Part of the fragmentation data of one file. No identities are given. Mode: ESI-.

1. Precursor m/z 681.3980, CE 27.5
51.7102 44
70.5098 100
82.2278 43
85.9365 41
101.8306 44
204.3255 44
234.8657 50

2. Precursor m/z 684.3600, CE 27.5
61.9883 13
183.1387 6
211.1339 100
253.0930 4
447.2240 11
623.3441 7

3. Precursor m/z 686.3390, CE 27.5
61.9883 100

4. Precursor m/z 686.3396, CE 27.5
61.9883 100

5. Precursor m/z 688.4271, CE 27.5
71.0138 100
78.9587 55
125.1525 52
169.0367 49
209.1184 60
241.8899 54

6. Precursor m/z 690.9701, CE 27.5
59.0137 53
174.9924 32
217.0028 100
374.9918 73
532.9811 21

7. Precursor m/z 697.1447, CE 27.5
96.9601 100
259.0279 42

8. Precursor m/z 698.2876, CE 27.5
61.9883 100
293.1760 6
309.1706 11
635.2920 10

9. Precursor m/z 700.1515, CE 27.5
61.9883 100

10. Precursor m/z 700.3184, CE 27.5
61.9883 100

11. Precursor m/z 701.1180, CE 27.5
96.9600 100
259.0279 51

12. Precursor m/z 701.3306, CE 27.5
54.9551 27
59.0136 50
61.9882 47
69.9836 78
171.1033 80
211.1332 46
213.1873 29
223.1339 100
311.2233 60
642.6657 32
662.9953 37
701.3283 90

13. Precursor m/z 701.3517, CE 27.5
78.0110 10
195.1753 30
219.1752 55
251.1651 17
279.1599 5
297.1706 7
339.1808 100
340.1843 4
701.3511 5

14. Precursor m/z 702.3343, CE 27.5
61.9883 100

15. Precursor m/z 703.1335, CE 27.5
96.9601 100
261.0435 46

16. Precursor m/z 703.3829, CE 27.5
69.9626 68
69.9659 100
82.0018 52
171.1029 72
205.8446 54
255.2319 60
277.2177 81
305.6818 51
398.1923 53
465.1444 55
535.0532 54
602.4432 65
668.8863 58

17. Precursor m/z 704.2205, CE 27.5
59.0138 9
61.9883 100
558.1910 4

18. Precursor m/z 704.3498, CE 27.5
61.9883 100

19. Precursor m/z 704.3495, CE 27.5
61.9883 100

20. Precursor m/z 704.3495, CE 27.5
61.9883 100

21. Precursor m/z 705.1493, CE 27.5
96.9601 45
183.1024 6
219.0696 5
263.0593 100
264.0628 3

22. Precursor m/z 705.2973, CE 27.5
108.0217 4
152.0117 5
249.1858 12
265.1805 4
277.1808 54
293.1759 100
294.1820 10
456.2375 10
498.2469 12
499.2507 3
661.3070 23

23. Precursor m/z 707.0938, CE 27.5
79.9575 3
96.9601 100
125.0244 9
137.0244 4
177.0193 7
305.0662 5
423.0711 7
441.0818 6
479.0292 13
609.1254 4

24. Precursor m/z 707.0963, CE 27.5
96.9601 100
125.0244 16
137.0244 6
177.0192 13
231.0297 4
255.0298 4
305.0666 10
371.0076 4
423.0723 13
441.0828 10
479.0296 19
609.1245 8
647.0733 4

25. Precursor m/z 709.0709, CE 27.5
125.0246 5
161.0245 5
164.0115 6
177.0192 7
190.0272 8
192.0064 100
193.0138 18
194.0219 11
205.0143 8
206.0216 7
207.0297 27
207.9459 4
221.0089 4
234.0167 30
249.0401 14
262.9643 15
305.9466 13
309.0617 4
312.0488 4
320.9699 7
327.0718 15
350.9800 5
399.0014 11
441.0120 24
589.0290 36
631.0393 10
691.0594 6
709.0698 37

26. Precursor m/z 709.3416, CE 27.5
78.0110 7
125.9958 3
139.0036 4
195.1753 3
219.1752 17
279.1600 10
281.1755 100
282.1789 6
325.1653 5
585.3405 4

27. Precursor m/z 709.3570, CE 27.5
61.9883 75
78.9590 62
124.8917 37
125.0242 57
179.1693 39
211.1340 100
395.4828 40

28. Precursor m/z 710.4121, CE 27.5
171.1027 83
235.0824 5
253.0933 7
277.2172 100
278.2205 6

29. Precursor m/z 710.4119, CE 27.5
171.1026 100
253.0925 8
277.1870 3
277.2173 61
278.2209 3
407.1913 6

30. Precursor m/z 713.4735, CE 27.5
677.4958 2
713.4733 100

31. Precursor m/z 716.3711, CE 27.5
61.9883 100

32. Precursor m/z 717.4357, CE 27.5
124.0166 6
152.0114 6
237.1494 5
265.1442 100
266.1477 4

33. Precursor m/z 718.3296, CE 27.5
61.9883 100

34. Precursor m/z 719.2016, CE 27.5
59.0138 5
71.0139 5
89.0245 9
179.0560 5
215.0325 5
341.1084 19
377.0853 100
378.0878 5

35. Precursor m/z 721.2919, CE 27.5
59.0138 5
122.0377 3
152.0114 5
265.1806 9
281.1757 5
293.1757 58
309.1706 100
310.1771 12
311.1864 4
323.1859 4
472.2305 11
514.2415 12
677.3024 33

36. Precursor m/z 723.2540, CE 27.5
96.9601 100
259.0279 45

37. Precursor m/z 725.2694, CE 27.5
96.9601 100
261.0436 61

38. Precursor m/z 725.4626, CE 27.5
95.0138 4
123.0088 29
137.0244 9
165.0192 12
193.0871 4
318.1837 5
333.2068 100
334.2130 12
391.2490 5

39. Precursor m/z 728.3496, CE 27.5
61.9883 100

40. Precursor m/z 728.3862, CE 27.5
59.0137 4
61.9883 3
85.0045 5
183.1387 6
195.1390 5
205.1226 7
211.1340 100
223.1339 77
235.0821 4
253.0934 7
441.2126 3
447.2230 15
459.2228 15
635.3444 7
653.3558 12

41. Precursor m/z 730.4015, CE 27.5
61.9883 100

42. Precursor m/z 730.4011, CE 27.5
61.9883 100

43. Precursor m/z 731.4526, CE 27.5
124.0165 5
152.0115 6
237.1495 5
265.1446 100
266.1482 5

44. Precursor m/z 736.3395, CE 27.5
61.9883 100

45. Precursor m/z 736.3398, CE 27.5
61.9883 100

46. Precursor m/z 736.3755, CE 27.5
61.9883 100

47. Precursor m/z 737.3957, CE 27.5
59.0138 4
61.9883 15
83.0501 4
163.1127 3
209.1181 100
210.1214 3
227.1287 15
253.0925 4
445.2086 3

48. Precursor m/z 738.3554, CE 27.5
61.9883 100

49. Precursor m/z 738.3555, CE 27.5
61.9883 100

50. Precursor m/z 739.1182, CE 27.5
96.9601 100
259.0279 47

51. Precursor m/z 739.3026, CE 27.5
59.0137 5
96.9600 5
125.0245 7
207.1391 5
223.1335 8
235.1338 29
251.1286 100
252.1338 8
259.0608 10
287.0561 10
367.0119 10
397.1861 4
413.1813 12
414.1888 9
415.1960 5
576.2422 22
577.2482 25
578.2526 3
739.3077 11

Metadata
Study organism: Ardisia japonica
MS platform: Q Exactive
Project: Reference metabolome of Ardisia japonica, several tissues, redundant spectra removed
